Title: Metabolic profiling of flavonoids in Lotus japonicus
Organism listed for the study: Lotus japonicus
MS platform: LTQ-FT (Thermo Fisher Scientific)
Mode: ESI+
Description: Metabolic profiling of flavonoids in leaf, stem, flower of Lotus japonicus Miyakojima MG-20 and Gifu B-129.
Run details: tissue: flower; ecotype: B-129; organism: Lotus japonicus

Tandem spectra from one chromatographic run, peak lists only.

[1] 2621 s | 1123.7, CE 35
1065.6 999
1066.6 634
1105.6 222
1067.6 205
1106.7 150
994.6 83
995.7 58
1107.6 57
1095.6 44

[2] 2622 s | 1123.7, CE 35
1065.6 999
1066.6 700
1105.6 238
1067.7 195
1106.7 164
994.7 65
1095.6 45
995.6 43
1107.7 43
1037.7 32

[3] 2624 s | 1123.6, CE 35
1065.6 999
1066.6 659
1105.6 235
1067.6 182
1106.7 168
994.6 72
995.6 48
1095.7 46
1037.6 45
1107.7 40
1096.7 31

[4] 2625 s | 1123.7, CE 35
1065.6 999
1066.6 707
1105.6 250
1067.7 175
1106.6 165
994.5 98
1107.8 65
995.6 56
1095.6 47
1037.6 37
1038.6 30

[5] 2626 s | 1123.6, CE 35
1065.6 999
1066.6 565
1105.7 198
1067.7 154
1106.7 130
994.6 69
995.7 39
1107.7 31
1095.6 31

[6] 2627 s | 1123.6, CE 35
1065.6 999
1066.6 634
1105.7 264
1067.8 184
1106.7 157
994.6 83
1107.8 57
1037.6 39
1095.6 36
863.5 34
995.6 33

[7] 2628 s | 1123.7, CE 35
1065.7 999
1066.6 525
1067.6 190
1105.7 184
1106.6 118
994.6 61
1107.7 47
995.6 40
1095.7 32

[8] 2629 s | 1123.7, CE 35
1065.6 999
1066.6 556
1105.6 228
1067.6 183
1106.6 145
994.7 70
1107.6 59
995.6 47
1037.6 36
1095.6 35

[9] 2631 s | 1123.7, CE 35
1065.6 999
1066.6 604
1105.7 217
1067.7 178
1106.7 151
994.6 74
1107.8 51
1037.6 39
995.6 37

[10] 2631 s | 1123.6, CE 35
1065.6 999
1066.6 594
1105.7 226
1067.7 181
1106.7 150
994.6 76
995.6 52
1037.6 37
1107.8 36
1095.6 34

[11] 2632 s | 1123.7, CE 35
1065.6 999
1066.7 612
1067.7 216
1105.6 203
1106.7 142
994.6 86
1107.8 49
995.6 45

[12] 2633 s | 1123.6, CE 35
1065.6 999
1066.7 620
1105.7 250
1067.7 188
1106.7 167
994.5 77
1107.6 59
995.5 50
1095.7 45
1037.7 39
1038.6 30

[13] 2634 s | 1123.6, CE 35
1065.7 999
1066.7 649
1105.7 277
1067.7 170
1106.7 154
994.7 72
1037.8 54
1107.6 41
1095.7 34

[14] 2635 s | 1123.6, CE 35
1065.7 999
1066.7 599
1105.7 253
1067.7 195
1106.7 151
994.6 74
1107.7 54
995.6 39
1037.7 32

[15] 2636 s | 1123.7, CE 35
1065.6 999
1066.6 619
1105.6 227
1067.7 179
1106.7 131
994.6 85
1095.6 55
1107.7 43
1037.6 41
995.6 39

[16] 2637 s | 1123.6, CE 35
1065.6 999
1066.7 632
1105.7 248
1067.6 208
1106.7 146
994.5 57
1107.7 54
995.7 43
1037.7 32
1038.7 30

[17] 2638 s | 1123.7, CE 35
1065.6 999
1066.6 621
1105.6 230
1067.6 168
1106.7 160
994.6 71
995.6 47
1107.8 47
1095.5 42
1037.7 30

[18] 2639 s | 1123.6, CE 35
1065.6 999
1066.6 632
1105.6 266
1067.7 197
1106.6 172
994.6 78
1107.7 57
995.6 52
1037.6 44
1095.6 40
1038.6 31
863.5 30

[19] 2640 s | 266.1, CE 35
249.2 999

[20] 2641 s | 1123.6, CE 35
1065.6 999
1066.6 558
1105.7 229
1067.8 172
1106.7 151
994.6 71
1107.8 39
1037.6 39
995.6 38
1095.6 33

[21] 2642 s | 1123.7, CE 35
1065.6 999
1066.7 583
1105.6 230
1067.8 202
1106.7 150
994.6 83
1107.8 44
995.6 39
1037.6 35
1095.6 35

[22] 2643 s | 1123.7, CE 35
1065.7 999
1066.6 577
1105.7 233
1067.6 189
1106.7 158
994.6 71
1107.7 61
995.6 50
1037.6 35
1095.7 31

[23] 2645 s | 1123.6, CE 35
1065.6 999
1066.6 586
1105.7 212
1067.7 177
1106.7 149
994.6 78
1107.7 51
995.6 43
1095.6 32
1037.6 31

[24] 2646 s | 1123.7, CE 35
1065.6 999
1066.6 625
1105.6 218
1067.7 187
1106.7 166
994.6 61
1107.8 53
995.6 39
1095.6 34

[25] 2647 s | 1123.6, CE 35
1065.6 999
1066.6 620
1105.7 245
1067.6 188
1106.6 141
994.7 71
1107.6 52
995.6 45
1037.6 35
1095.6 33

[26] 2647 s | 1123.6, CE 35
1065.6 999
1066.6 592
1105.6 211
1067.6 174
1106.7 147
994.6 62
995.6 53
1107.7 51
1095.6 37
1037.6 36

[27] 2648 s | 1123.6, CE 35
1065.7 999
1066.7 652
1105.7 219
1067.6 190
1106.7 133
994.6 75
1107.7 42
1095.6 36
995.6 33

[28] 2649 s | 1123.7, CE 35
1065.6 999
1066.6 657
1105.6 251
1067.7 216
1106.7 182
994.6 82
1095.6 54
995.6 46
1107.7 44
1037.6 31

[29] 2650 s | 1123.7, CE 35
1065.6 999
1066.7 578
1105.6 230
1067.6 170
1106.6 163
994.6 70
995.6 43
1107.8 42
1037.6 40

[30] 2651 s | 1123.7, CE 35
1065.6 999
1066.6 645
1105.7 244
1067.6 201
1106.7 146
994.6 81
1107.7 45
1095.6 40
995.6 36

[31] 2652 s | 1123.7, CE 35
1065.6 999
1066.7 595
1105.6 229
1067.6 193
1106.6 157
994.6 76
1107.7 57
1095.6 39
1037.6 36
995.6 32

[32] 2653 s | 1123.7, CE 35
1065.6 999
1066.6 619
1105.6 212
1067.7 173
1106.7 140
994.7 61
1107.7 45
1095.6 41
995.7 40
1037.7 36

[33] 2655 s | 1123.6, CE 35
1065.6 999
1066.6 682
1105.7 233
1067.7 211
1106.7 161
994.5 71
1037.7 52
1095.7 44
995.5 35

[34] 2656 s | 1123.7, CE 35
1065.7 999
1066.6 647
1105.6 229
1067.7 215
1106.6 159
994.6 71
1107.7 61
995.6 44
1037.7 34
1038.6 32

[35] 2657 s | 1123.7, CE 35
1065.6 999
1066.6 619
1105.7 229
1067.7 177
1106.7 167
994.6 80
1107.7 43
995.6 42
1037.6 37
1095.6 33

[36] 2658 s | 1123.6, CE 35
1065.7 999
1066.6 600
1105.6 227
1067.6 199
1106.6 140
994.5 78
995.6 52
1107.6 50
1037.7 43

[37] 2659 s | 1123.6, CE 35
1065.6 999
1066.6 686
1105.6 247
1067.6 207
1106.6 147
994.6 77
1107.7 70
995.6 55
1037.7 39
1095.7 38
1038.6 35

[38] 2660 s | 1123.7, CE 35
1065.6 999
1066.6 555
1105.7 250
1067.6 190
1106.6 129
994.6 66
1107.6 47
995.7 47
1095.7 35
1037.6 34

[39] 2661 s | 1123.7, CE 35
1065.7 999
1066.7 629
1105.7 224
1067.6 200
1106.6 139
1107.6 62
994.6 62
995.6 46
1037.6 37
1095.6 33

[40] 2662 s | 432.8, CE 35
287.1 999

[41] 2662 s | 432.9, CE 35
287.1 999

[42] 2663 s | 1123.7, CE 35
1065.6 999
1066.6 613
1105.7 261
1067.7 226
1106.7 134
994.6 69
1107.7 63
995.6 52
1095.7 33

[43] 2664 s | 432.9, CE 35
287.1 999

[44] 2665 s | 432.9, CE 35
287.1 999

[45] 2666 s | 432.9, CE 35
287.1 999

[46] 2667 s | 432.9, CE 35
287.1 999

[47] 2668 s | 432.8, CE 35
287.1 999

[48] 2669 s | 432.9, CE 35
287.1 999

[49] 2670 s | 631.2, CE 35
476.9 999
558.0 787
549.9 634
467.9 277
387.0 177
615.1 166
469.0 158
462.0 78
396.0 72
309.0 68
290.2 66
299.0 64
550.6 54
477.7 42
597.0 40
380.0 40
380.9 40
308.0 35

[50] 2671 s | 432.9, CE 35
287.1 999

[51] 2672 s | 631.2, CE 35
477.0 999
558.0 579
550.0 523
467.9 187
386.9 169
468.9 151
615.0 92
396.0 68
380.2 65
299.0 64
462.0 60
381.1 49
290.1 49
597.1 48
309.0 45
388.8 40
370.9 31

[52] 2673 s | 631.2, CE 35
476.9 999
558.0 571
550.0 569
467.9 207
387.0 179
469.0 172
615.2 116
396.0 89
477.6 62
462.0 58
299.2 55
290.3 52
380.9 45
309.0 42
459.0 32

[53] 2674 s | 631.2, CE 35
477.1 999
558.0 590
550.0 488
468.0 306
387.0 161
469.1 143
396.0 102
462.0 96
299.2 91
615.1 91
597.1 58
380.1 55
307.9 54
309.1 54
476.4 52
378.2 36

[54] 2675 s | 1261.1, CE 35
1115.0 999
953.2 848
791.0 592
755.2 545
615.1 535
597.2 430
773.1 406
453.3 265
611.2 132
579.1 125
1098.8 124
952.5 112
772.4 111
435.4 102
761.0 91
777.1 91
471.1 75
937.1 71

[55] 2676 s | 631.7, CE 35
477.1 999
550.1 834
558.1 612
468.0 368
387.2 181
469.1 171
615.0 114
462.0 86
396.0 60
380.0 55
388.9 50
597.1 48
290.2 48
309.0 47
541.0 44
299.2 43
463.0 41
380.9 39

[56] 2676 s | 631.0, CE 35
477.0 999
558.0 711
549.9 641
468.0 305
387.0 213
469.1 181
290.2 144
615.1 127
462.0 115
395.9 87
299.2 84
540.9 71
597.0 66
309.1 58
380.1 58
381.0 53
460.0 45
389.0 41

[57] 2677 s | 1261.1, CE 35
1115.0 999
953.2 694
791.1 571
755.2 553
615.1 519
597.2 412
773.1 315
435.2 197
453.2 191
952.5 188
776.8 150
579.1 133
1098.9 130
936.9 117
761.0 108
471.2 96
790.4 93
611.3 88

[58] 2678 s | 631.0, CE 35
477.0 999
550.0 724
557.9 427
467.9 398
387.0 210
469.0 191
615.3 139
396.0 98
462.0 96
597.3 87
290.2 74
380.0 73
299.2 63
591.9 59
388.7 56
381.2 52
308.0 45
442.1 39

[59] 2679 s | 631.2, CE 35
477.0 999
549.9 708
558.0 576
468.0 373
468.9 241
387.0 210
615.1 142
395.8 126
462.0 116
299.0 98
290.1 93
597.0 72
380.0 72
460.1 67
381.0 64
523.0 57
388.7 54
309.0 53

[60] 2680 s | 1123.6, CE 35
1065.6 999
1066.6 618
1105.6 243
1067.7 181
1106.7 159
995.6 67
994.6 67
1037.6 32
1107.7 31

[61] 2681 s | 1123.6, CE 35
1065.6 999
1066.6 652
1105.6 258
1067.7 183
1106.7 156
994.5 64
1107.6 55
995.6 48
1037.7 46
1096.7 33

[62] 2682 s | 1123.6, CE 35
1065.6 999
1066.6 571
1105.6 223
1106.7 173
1067.6 164
994.7 70
1107.8 55
995.6 51
1037.7 35
1095.7 33
1038.6 32

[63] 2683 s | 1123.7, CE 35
1065.6 999
1066.6 654
1105.6 246
1067.6 200
1106.7 159
994.5 67
1095.6 46
995.6 44
1107.8 42
1037.6 32

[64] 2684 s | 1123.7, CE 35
1065.6 999
1066.7 613
1105.7 221
1067.6 173
1106.7 155
994.6 76
1107.7 59
995.7 55
1037.6 36
1095.6 31
863.4 31

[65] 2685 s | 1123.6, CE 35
1065.6 999
1066.6 618
1105.8 273
1067.7 209
1106.7 146
994.5 64
1107.7 48
995.6 46
1095.6 43
1037.7 36

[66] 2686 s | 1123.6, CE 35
1065.7 999
1066.6 573
1105.6 235
1067.7 202
1106.6 150
994.6 66
995.6 54
1107.8 39
1095.6 36

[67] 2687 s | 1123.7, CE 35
1065.7 999
1066.6 555
1105.6 212
1067.6 182
1106.6 141
994.6 65
1095.6 45
1107.8 44
995.6 33
1037.7 31

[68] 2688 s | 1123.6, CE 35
1065.6 999
1066.6 643
1105.7 242
1067.6 204
1106.7 183
994.6 78
1107.7 49
995.5 45
1095.7 31

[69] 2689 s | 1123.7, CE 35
1065.6 999
1066.7 671
1105.7 235
1067.7 183
1106.7 153
994.6 82
1107.8 59
995.6 39
1037.7 38
1095.7 36

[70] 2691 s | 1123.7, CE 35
1065.6 999
1066.7 689
1105.7 232
1067.7 221
1106.7 195
994.6 82
1107.7 53
995.5 41
1095.7 34
1037.7 34

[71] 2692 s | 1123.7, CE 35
1065.6 999
1066.6 590
1105.7 233
1067.6 216
1106.7 149
994.5 60
1107.7 55
1095.5 47
1037.7 41
995.6 40

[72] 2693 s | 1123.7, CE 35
1065.7 999
1066.6 651
1067.7 222
1105.6 219
1106.7 149
994.6 83
995.6 54
1107.7 41
1095.7 36
1096.7 30

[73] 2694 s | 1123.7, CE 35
1065.6 999
1066.6 636
1105.6 217
1067.7 212
1106.7 163
994.6 65
1037.5 46
995.6 45
1107.7 42
1065.0 42
863.5 30

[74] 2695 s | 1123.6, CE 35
1065.6 999
1066.7 647
1105.6 244
1067.6 202
1106.7 162
994.6 74
1107.7 52
1037.8 46
1095.6 40
995.6 39
863.5 34
